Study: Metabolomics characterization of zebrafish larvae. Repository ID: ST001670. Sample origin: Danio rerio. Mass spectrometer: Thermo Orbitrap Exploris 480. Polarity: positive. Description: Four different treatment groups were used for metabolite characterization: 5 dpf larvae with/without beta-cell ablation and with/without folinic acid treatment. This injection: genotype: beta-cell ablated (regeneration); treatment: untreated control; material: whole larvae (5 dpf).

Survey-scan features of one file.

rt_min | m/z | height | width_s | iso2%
5.57 | 692.523 | 1.5e5 | 24 | -
5.57 | 803.539 | 1.5e5 | 28 | -
5.57 | 237.123 | 1.3e5 | 16 | -
5.57 | 78.287 | 1.1e5 | 10 | -
5.57 | 195.075 | 9.6e4 | 24 | -
5.57 | 195.141 | 8.8e4 | 34 | -
5.57 | 196.083 | 8.3e4 | 23 | -
5.57 | 84.062 | 8.3e4 | 6 | -
5.58 | 85.076 | 2.0e5 | 11 | -
5.58 | 218.067 | 1.1e5 | 32 | -
5.59 | 781.651 | 1.4e5 | 34 | -
5.59 | 776.521 | 1.0e5 | 16 | -
5.59 | 797.587 | 8.1e4 | 21 | -
5.61 | 239.113 | 8.4e4 | 5 | -
5.62 | 781.463 | 1.3e5 | 36 | -
5.62 | 249.127 | 9.7e4 | 9 | -
5.63 | 479.345 | 9.9e4 | 26 | -
5.64 | 238.127 | 9.7e4 | 10 | -
5.65 | 796.582 | 1.7e5 | 38 | -
5.65 | 738.448 | 1.3e5 | 20 | -
5.65 | 238.064 | 9.9e4 | 7 | -
5.65 | 662.485 | 9.4e4 | 9 | -
5.66 | 278.106 | 7.1e5 | 24 | -
5.66 | 302.207 | 4.2e5 | 18 | -
5.66 | 296.147 | 2.4e5 | 20 | -
5.66 | 276.050 | 2.3e5 | 22 | -
5.66 | 512.986 | 7.8e4 | 6 | -
5.67 | 268.104 | 7.6e5 | 24 | -
5.67 | 238.081 | 7.1e5 | 23 | -
5.67 | 86.840 | 6.8e5 | 36 | -
5.67 | 240.080 | 5.9e5 | 32 | -
5.67 | 476.183 | 2.9e5 | 20 | -
5.67 | 238.073 | 2.9e5 | 25 | -
5.67 | 86.727 | 2.8e5 | 35 | -
5.67 | 838.607 | 2.8e5 | 31 | -
5.67 | 89.618 | 2.6e5 | 23 | -
5.67 | 78.176 | 2.2e5 | 10 | -
5.67 | 92.510 | 1.3e5 | 24 | -
5.67 | 769.558 | 1.2e5 | 16 | -
5.67 | 760.461 | 1.2e5 | 12 | -
5.67 | 258.059 | 9.9e4 | 32 | -
5.67 | 351.152 | 9.2e4 | 19 | -
5.67 | 676.499 | 8.9e4 | 23 | -
5.67 | 867.627 | 8.6e4 | 29 | -
5.68 | 401.143 | 3.0e5 | 17 | -
5.68 | 273.121 | 2.9e5 | 22 | -
5.68 | 165.054 | 2.9e5 | 26 | -
5.68 | 874.595 | 1.3e5 | 26 | -
5.68 | 816.590 | 1.0e5 | 24 | -
5.68 | 84.062 | 9.1e4 | 8 | -
5.68 | 345.144 | 9.0e4 | 20 | -
5.68 | 267.134 | 8.7e4 | 14 | -
5.70 | 778.574 | 3.2e5 | 59 | -
5.70 | 194.104 | 1.3e5 | 7 | -
5.71 | 269.108 | 1.0e5 | 17 | -
5.71 | 296.169 | 1.0e5 | 15 | -
5.71 | 277.103 | 9.9e4 | 22 | -
5.74 | 327.106 | 1.1e5 | 18 | -
5.75 | 295.165 | 4.5e5 | 19 | -
5.75 | 164.047 | 9.5e4 | 5 | -
5.75 | 86.953 | 9.5e4 | 12 | -
5.76 | 92.510 | 1.3e5 | 4 | -
5.76 | 84.062 | 9.4e4 | 5 | -
5.76 | 164.064 | 8.5e4 | 18 | -
5.76 | 329.080 | 8.2e4 | 29 | -
5.76 | 175.144 | 8.1e4 | 13 | -
5.76 | 545.385 | 7.7e4 | 16 | -
5.79 | 86.953 | 1.1e5 | 22 | -
5.80 | 174.059 | 2.4e5 | 24 | -
5.80 | 701.576 | 7.8e4 | 35 | -
5.80 | 330.227 | 7.7e4 | 14 | -
5.81 | 167.076 | 1.0e5 | 28 | -
5.82 | 114.066 | 6.7e5 | 8 | -
5.82 | 523.371 | 1.0e5 | 7 | -
5.83 | 218.175 | 1.9e5 | 10 | -
5.83 | 121.076 | 1.5e5 | 11 | -
5.83 | 859.603 | 1.1e5 | 50 | -
5.84 | 822.599 | 5.7e5 | 61 | -
5.84 | 748.527 | 4.1e5 | 43 | -
5.84 | 80.037 | 2.7e5 | 213 | -
5.84 | 707.597 | 1.9e5 | 18 | -
5.84 | 210.049 | 1.9e5 | 20 | -
5.84 | 89.843 | 1.7e5 | 21 | -
5.84 | 79.029 | 1.5e5 | 49 | -
5.84 | 82.048 | 1.1e5 | 12 | -
5.84 | 84.062 | 9.5e4 | 10 | -
5.84 | 130.905 | 9.1e4 | 11 | -
5.84 | 82.400 | 7.9e4 | 8 | -
5.84 | 716.937 | 7.8e4 | 16 | -
5.87 | 124.087 | 7.5e5 | 3 | -
5.87 | 101.071 | 2.3e5 | 3 | -
5.88 | 186.039 | 3.0e5 | 29 | -
5.89 | 794.566 | 7.4e5 | 62 | -
5.89 | 784.579 | 7.2e5 | 37 | -
5.89 | 718.538 | 3.7e5 | 37 | -
5.89 | 89.843 | 1.8e5 | 6 | -
5.89 | 92.510 | 1.5e5 | 6 | -
5.89 | 772.584 | 9.5e4 | 25 | -
5.89 | 824.609 | 9.2e4 | 30 | -
5.89 | 786.591 | 7.8e4 | 26 | -
5.92 | 124.087 | 6.1e5 | 3 | -
5.92 | 749.531 | 1.8e5 | 38 | -
5.92 | 82.400 | 1.1e5 | 10 | -
5.92 | 78.176 | 9.5e4 | 8 | -
5.92 | 83.060 | 8.3e4 | 17 | -
5.93 | 238.057 | 3.6e5 | 12 | -
5.93 | 127.087 | 2.1e5 | 12 | -
5.96 | 171.113 | 2.8e5 | 14 | -
5.98 | 85.076 | 3.2e5 | 3 | -
5.98 | 896.631 | 1.0e5 | 34 | -
5.99 | 717.591 | 4.5e5 | 11 | 13
5.99 | 795.572 | 4.0e5 | 36 | -
5.99 | 766.574 | 4.0e5 | 38 | -
5.99 | 806.471 | 3.7e5 | 41 | -
5.99 | 790.536 | 3.5e5 | 44 | -
5.99 | 823.603 | 3.2e5 | 39 | -
5.99 | 810.586 | 3.2e5 | 43 | -
5.99 | 806.491 | 3.2e5 | 40 | -
5.99 | 745.558 | 2.2e5 | 30 | -
5.99 | 750.537 | 1.6e5 | 33 | -
5.99 | 723.515 | 1.3e5 | 30 | -
5.99 | 767.534 | 1.1e5 | 20 | -
5.99 | 92.622 | 8.8e4 | 10 | -
6.00 | 721.587 | 9.7e4 | 10 | -
6.01 | 165.087 | 1.6e5 | 15 | -
6.01 | 84.948 | 9.5e4 | 3 | -
6.01 | 201.645 | 9.2e4 | 45 | -
6.02 | 706.539 | 7.8e5 | 31 | 11
6.02 | 744.554 | 5.3e5 | 30 | -
6.02 | 792.589 | 4.5e5 | 37 | -
6.02 | 82.053 | 3.6e5 | 7 | -
6.02 | 722.512 | 2.6e5 | 31 | -
6.02 | 785.585 | 2.4e5 | 34 | -
6.02 | 835.597 | 2.3e5 | 41 | -
6.02 | 700.572 | 1.7e5 | 36 | -
6.02 | 719.541 | 1.6e5 | 24 | -
6.02 | 770.569 | 1.5e5 | 31 | -
6.02 | 731.606 | 1.4e5 | 14 | -
6.02 | 746.566 | 1.2e5 | 22 | -
6.02 | 224.041 | 9.2e4 | 10 | -
6.02 | 690.545 | 7.8e4 | 17 | -
6.02 | 720.555 | 7.8e4 | 15 | -
6.04 | 864.623 | 5.6e5 | 18 | 36
6.04 | 245.095 | 2.5e5 | 14 | -
6.04 | 767.578 | 2.1e5 | 30 | -
6.04 | 346.332 | 1.5e5 | 25 | -
6.04 | 111.092 | 8.2e4 | 18 | -
6.05 | 274.201 | 1.8e5 | 20 | -
6.08 | 318.081 | 3.8e5 | 3 | -
6.08 | 202.071 | 2.8e5 | 16 | -
6.08 | 806.648 | 2.5e5 | 30 | -
6.08 | 84.948 | 9.6e4 | 3 | -
6.08 | 854.566 | 8.7e4 | 35 | -
6.08 | 237.075 | 8.2e4 | 5 | -
6.08 | 258.060 | 8.1e4 | 8 | -
6.09 | 766.530 | 4.1e5 | 37 | -
6.10 | 828.552 | 5.5e5 | 23 | -
6.10 | 260.186 | 3.5e5 | 24 | -
6.10 | 89.843 | 1.7e5 | 3 | -
6.11 | 276.127 | 5.0e5 | 8 | -
6.11 | 284.122 | 3.1e5 | 14 | -
6.11 | 225.118 | 1.6e5 | 16 | -
6.14 | 82.053 | 4.3e5 | 22 | -
6.14 | 97.040 | 1.1e5 | 33 | -
6.15 | 141.999 | 2.9e5 | 8 | -
6.15 | 160.097 | 1.5e5 | 6 | -
6.15 | 246.096 | 1.1e5 | 12 | -
6.16 | 178.053 | 5.0e5 | 33 | -
6.16 | 166.086 | 3.2e5 | 10 | -
6.16 | 142.086 | 1.7e5 | 5 | -
6.16 | 101.071 | 1.4e5 | 7 | -
6.16 | 326.378 | 1.4e5 | 7 | -
6.16 | 541.264 | 1.3e5 | 6 | -
6.16 | 99.055 | 9.4e4 | 4 | -
6.17 | 160.043 | 2.4e5 | 18 | -
6.17 | 361.139 | 1.3e5 | 4 | -
6.17 | 155.054 | 7.9e4 | 5 | -
6.18 | 298.097 | 2.4e5 | 24 | -
6.18 | 526.153 | 1.6e5 | 3 | -
6.18 | 244.014 | 1.3e5 | 3 | -
6.18 | 169.067 | 1.2e5 | 5 | -
6.18 | 215.062 | 1.1e5 | 5 | -
6.18 | 170.075 | 8.8e4 | 9 | -
6.19 | 184.097 | 6.5e5 | 3 | -
6.19 | 252.128 | 5.8e5 | 3 | -
6.19 | 244.201 | 5.4e5 | 8 | -
6.19 | 446.260 | 5.2e5 | 4 | -
6.19 | 212.135 | 3.9e5 | 3 | -
6.19 | 228.138 | 3.6e5 | 4 | -
6.19 | 363.163 | 3.5e5 | 3 | -
6.19 | 490.286 | 3.1e5 | 5 | -
6.19 | 447.151 | 2.5e5 | 7 | -
6.19 | 221.115 | 1.9e5 | 4 | -
6.19 | 534.312 | 1.6e5 | 3 | -
6.19 | 194.124 | 1.4e5 | 3 | -
6.19 | 539.249 | 1.4e5 | 4 | -
6.19 | 448.154 | 1.3e5 | 4 | -
6.19 | 407.189 | 1.3e5 | 3 | -
6.19 | 335.111 | 1.2e5 | 3 | -
6.19 | 232.149 | 1.2e5 | 3 | -
6.19 | 90.055 | 1.2e5 | 5 | -
6.19 | 366.133 | 1.1e5 | 3 | -
6.19 | 164.038 | 9.5e4 | 5 | -
6.19 | 225.049 | 8.4e4 | 21 | -
6.19 | 355.096 | 8.3e4 | 3 | -
6.21 | 226.129 | 7.2e5 | 3 | -
6.21 | 298.186 | 2.2e5 | 3 | -
6.21 | 341.181 | 2.1e5 | 3 | -
6.21 | 342.213 | 2.1e5 | 4 | -
6.21 | 646.416 | 1.9e5 | 5 | -
6.21 | 364.098 | 1.9e5 | 5 | -
6.21 | 240.144 | 1.8e5 | 3 | -
6.21 | 328.197 | 1.8e5 | 3 | -
6.21 | 302.305 | 1.6e5 | 10 | -
6.21 | 284.170 | 1.5e5 | 4 | -
6.21 | 289.158 | 1.3e5 | 5 | -
6.21 | 243.198 | 1.3e5 | 7 | -
6.21 | 402.285 | 1.3e5 | 5 | -
6.21 | 258.054 | 1.2e5 | 4 | -
6.21 | 233.113 | 1.1e5 | 3 | -
6.21 | 416.152 | 1.0e5 | 6 | -
6.21 | 127.073 | 1.0e5 | 5 | -
6.21 | 191.091 | 9.4e4 | 4 | -
6.21 | 330.166 | 9.1e4 | 4 | -
6.21 | 280.140 | 8.5e4 | 15 | -
6.21 | 163.097 | 7.8e4 | 5 | -
6.22 | 332.331 | 7.6e5 | 5 | -
6.22 | 262.111 | 4.7e5 | 5 | -
6.22 | 392.128 | 3.4e5 | 4 | -
6.22 | 360.363 | 2.5e5 | 6 | -
6.22 | 254.160 | 2.4e5 | 4 | -
6.22 | 176.092 | 2.1e5 | 4 | -
6.22 | 286.140 | 2.0e5 | 5 | -
6.22 | 238.049 | 1.8e5 | 3 | -
6.22 | 328.132 | 1.6e5 | 4 | -
6.22 | 289.139 | 1.6e5 | 4 | -
6.22 | 346.088 | 1.4e5 | 4 | -
6.22 | 88.022 | 1.4e5 | 6 | -
6.22 | 644.401 | 1.3e5 | 7 | -
6.22 | 362.207 | 1.3e5 | 5 | -
6.22 | 127.033 | 1.2e5 | 7 | -
6.22 | 355.207 | 1.2e5 | 3 | -
6.22 | 87.026 | 1.2e5 | 3 | -
6.22 | 235.118 | 1.1e5 | 3 | -
6.22 | 239.070 | 1.1e5 | 3 | -
6.22 | 146.081 | 1.0e5 | 4 | -
6.22 | 278.106 | 1.0e5 | 6 | -
6.22 | 157.049 | 9.6e4 | 7 | -
6.22 | 485.236 | 9.3e4 | 5 | -
6.23 | 262.038 | 6.6e5 | 4 | -
6.23 | 156.077 | 6.3e5 | 4 | -
6.23 | 704.274 | 5.7e5 | 3 | -
6.23 | 216.044 | 5.5e5 | 4 | -
6.23 | 330.060 | 5.5e5 | 4 | -
6.23 | 182.102 | 4.2e5 | 3 | -
6.23 | 399.338 | 3.9e5 | 3 | -
6.23 | 187.057 | 3.7e5 | 5 | -
6.23 | 172.072 | 3.0e5 | 5 | -
6.23 | 344.075 | 2.8e5 | 5 | -
6.23 | 154.043 | 2.8e5 | 5 | -
6.23 | 330.130 | 2.6e5 | 5 | -
6.23 | 399.260 | 2.5e5 | 5 | -
6.23 | 292.049 | 2.4e5 | 3 | -
6.23 | 165.076 | 2.1e5 | 3 | -
6.23 | 302.117 | 1.5e5 | 3 | -
6.23 | 370.086 | 1.4e5 | 4 | -
6.23 | 258.169 | 1.4e5 | 11 | -
6.23 | 489.231 | 1.4e5 | 5 | -
6.23 | 330.337 | 1.4e5 | 7 | -
6.23 | 304.300 | 1.4e5 | 5 | -
6.23 | 312.119 | 1.3e5 | 3 | -
6.23 | 496.340 | 1.1e5 | 12 | -
6.23 | 393.175 | 9.7e4 | 3 | -
6.23 | 365.192 | 9.4e4 | 4 | -
6.23 | 86.060 | 8.9e4 | 5 | -
6.23 | 252.038 | 8.8e4 | 5 | -
6.23 | 152.071 | 8.2e4 | 5 | -
6.23 | 247.075 | 8.0e4 | 3 | -
6.23 | 282.145 | 7.8e4 | 3 | -
6.24 | 379.159 | 6.5e5 | 4 | -
6.24 | 377.146 | 5.0e5 | 13 | -
6.24 | 457.146 | 4.7e5 | 4 | -
6.24 | 416.250 | 2.4e5 | 4 | -
6.24 | 284.331 | 1.9e5 | 4 | -
6.24 | 374.203 | 1.7e5 | 4 | -
6.24 | 316.223 | 1.6e5 | 5 | -
6.24 | 443.287 | 1.5e5 | 5 | -
6.24 | 301.096 | 1.5e5 | 4 | -
6.24 | 72.026 | 1.2e5 | 3 | -
6.24 | 203.103 | 1.2e5 | 5 | -
6.24 | 188.092 | 1.1e5 | 16 | -
6.24 | 212.067 | 1.1e5 | 3 | -
6.24 | 310.083 | 1.1e5 | 4 | -
6.24 | 398.191 | 1.1e5 | 18 | -
6.24 | 133.072 | 1.0e5 | 12 | -
6.24 | 340.150 | 1.0e5 | 3 | -
6.24 | 332.108 | 8.8e4 | 3 | -
6.24 | 197.129 | 8.4e4 | 3 | -
6.24 | 199.108 | 8.1e4 | 3 | -
6.25 | 302.208 | 7.3e5 | 5 | -
6.25 | 192.069 | 5.1e5 | 5 | -
6.25 | 196.064 | 4.4e5 | 3 | -
6.25 | 281.161 | 2.6e5 | 4 | -
6.25 | 219.098 | 2.5e5 | 4 | -
6.25 | 304.226 | 2.2e5 | 6 | -
6.25 | 402.358 | 2.2e5 | 5 | -
6.25 | 299.105 | 2.1e5 | 5 | -
6.25 | 326.182 | 2.0e5 | 4 | -
6.25 | 542.355 | 1.5e5 | 5 | -
6.25 | 182.067 | 1.5e5 | 12 | -
6.25 | 158.067 | 1.3e5 | 5 | -
6.25 | 153.041 | 1.3e5 | 4 | -
6.25 | 275.171 | 1.2e5 | 4 | -
6.25 | 329.128 | 1.1e5 | 4 | -
6.25 | 346.311 | 1.0e5 | 5 | -
6.25 | 372.347 | 1.0e5 | 5 | -
6.25 | 428.373 | 9.1e4 | 4 | -
6.25 | 385.106 | 8.8e4 | 3 | -
6.25 | 158.051 | 8.3e4 | 3 | -
6.25 | 372.135 | 7.9e4 | 7 | -
6.26 | 223.108 | 7.5e5 | 3 | -
6.26 | 342.239 | 6.8e5 | 5 | -
6.26 | 267.134 | 3.6e5 | 3 | -
6.26 | 312.155 | 2.9e5 | 5 | -
6.26 | 227.102 | 2.8e5 | 5 | -
6.26 | 319.246 | 2.8e5 | 5 | -
6.26 | 332.218 | 2.7e5 | 5 | -
6.26 | 205.071 | 2.2e5 | 12 | -
6.26 | 252.073 | 2.2e5 | 5 | -
6.26 | 431.106 | 2.2e5 | 3 | -
6.26 | 508.276 | 1.9e5 | 4 | -
6.26 | 168.072 | 1.8e5 | 5 | -
6.26 | 459.129 | 1.7e5 | 3 | -
6.26 | 373.245 | 1.6e5 | 4 | -
6.26 | 261.154 | 1.4e5 | 3 | -
6.26 | 336.068 | 1.0e5 | 3 | -
6.26 | 350.260 | 9.7e4 | 4 | -
6.26 | 210.134 | 9.3e4 | 12 | -
6.26 | 338.171 | 9.3e4 | 6 | -
6.26 | 285.083 | 9.0e4 | 4 | -
6.26 | 213.160 | 8.7e4 | 6 | -
6.26 | 373.154 | 8.6e4 | 3 | -
6.27 | 351.337 | 4.4e5 | 3 | -
6.27 | 476.251 | 3.9e5 | 4 | -
6.27 | 226.097 | 3.1e5 | 5 | -
6.27 | 362.287 | 2.9e5 | 4 | -
6.27 | 236.139 | 1.5e5 | 3 | -
6.27 | 200.092 | 1.3e5 | 4 | -
6.27 | 320.144 | 1.3e5 | 3 | -
6.27 | 286.311 | 1.2e5 | 6 | -
6.27 | 455.240 | 1.1e5 | 3 | -
6.27 | 162.046 | 1.0e5 | 4 | -
6.27 | 275.160 | 1.0e5 | 5 | -
6.27 | 225.090 | 9.1e4 | 4 | -
6.27 | 219.077 | 8.2e4 | 11 | -
6.28 | 353.353 | 6.7e5 | 4 | -
6.28 | 253.118 | 6.6e5 | 9 | -
6.28 | 272.186 | 5.1e5 | 3 | -
6.28 | 263.139 | 3.1e5 | 5 | -
6.28 | 397.129 | 2.9e5 | 4 | -
6.28 | 183.186 | 2.6e5 | 3 | -
6.28 | 285.102 | 2.3e5 | 4 | -
6.28 | 257.035 | 1.3e5 | 3 | -
6.28 | 316.212 | 1.2e5 | 4 | -
6.28 | 267.153 | 9.7e4 | 7 | -
6.28 | 426.405 | 9.2e4 | 3 | -
6.28 | 244.014 | 8.5e4 | 3 | -
6.28 | 352.124 | 8.5e4 | 4 | -
6.28 | 233.096 | 8.1e4 | 4 | -
6.28 | 226.119 | 7.9e4 | 4 | -
6.30 | 387.260 | 6.4e5 | 5 | -
6.30 | 188.128 | 4.0e5 | 13 | -
6.30 | 229.182 | 3.8e5 | 3 | -
6.30 | 288.192 | 3.2e5 | 6 | -
6.30 | 252.123 | 3.0e5 | 10 | -
6.30 | 459.282 | 2.5e5 | 5 | -
6.30 | 274.274 | 2.4e5 | 8 | -
6.30 | 318.202 | 2.4e5 | 4 | -
6.30 | 268.011 | 1.4e5 | 3 | -
6.30 | 439.292 | 1.3e5 | 5 | -
6.30 | 182.081 | 1.1e5 | 9 | -
6.30 | 304.187 | 1.1e5 | 4 | -
6.30 | 261.145 | 9.5e4 | 6 | -
6.30 | 409.242 | 8.9e4 | 3 | -
6.30 | 221.096 | 8.4e4 | 5 | -
6.30 | 425.229 | 8.4e4 | 10 | -
6.30 | 189.069 | 8.1e4 | 7 | -
6.30 | 263.056 | 7.8e4 | 4 | -
6.31 | 294.145 | 5.1e5 | 3 | -
6.31 | 306.049 | 1.0e5 | 11 | -
6.31 | 341.353 | 8.5e4 | 5 | -
6.32 | 213.115 | 4.0e5 | 3 | -
6.32 | 328.223 | 3.4e5 | 7 | -
6.32 | 202.038 | 1.5e5 | 3 | -
6.32 | 119.061 | 8.4e4 | 3 | -
6.32 | 487.287 | 8.2e4 | 3 | -
6.32 | 347.268 | 7.8e4 | 12 | -
6.33 | 274.101 | 3.1e5 | 3 | -
6.33 | 292.129 | 2.6e5 | 5 | -
6.33 | 355.369 | 2.5e5 | 4 | -
